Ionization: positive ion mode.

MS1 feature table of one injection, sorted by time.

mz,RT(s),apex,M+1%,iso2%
832.624,984,1.3e1,-,-
650.654,984,4.0e1,-,-
565.550,984,3.2e1,-,-
623.630,984,3.1e1,-,-
588.561,984,3.0e1,-,-
649.643,984,2.4e1,-,-
675.649,984,2.1e1,-,-
243.891,984,2.0e1,-,-
484.381,984,2.0e1,-,-
763.533,984,1.9e1,-,-
599.526,984,1.6e1,-,-
712.672,984,9.1e0,-,-
602.574,985,4.3e1,-,-
576.550,985,4.3e1,-,-
143.966,985,3.3e1,-,-
609.622,985,2.8e1,-,-
645.612,985,2.2e1,-,-
694.704,985,2.2e1,-,-
598.636,985,2.1e1,-,-
523.509,985,2.0e1,-,-
631.604,985,1.9e1,-,-
341.273,985,1.8e1,-,-
480.439,985,1.8e1,-,-
623.535,985,1.3e1,-,-
624.639,985,4.2e1,-,-
567.574,985,2.8e1,-,-
690.690,985,2.6e1,-,-
487.369,985,2.1e1,-,-
589.567,985,2.0e1,-,-
615.573,985,2.0e1,-,-
410.362,985,1.3e1,-,-
662.658,986,4.3e1,-,-
646.629,986,3.9e1,-,-
140.999,986,2.8e1,-,-
628.578,986,2.6e1,-,-
537.525,986,2.4e1,-,-
650.456,986,1.8e1,-,-
440.375,986,1.3e1,-,-
142.997,986,1.2e1,-,-
577.374,986,1.0e1,-,-
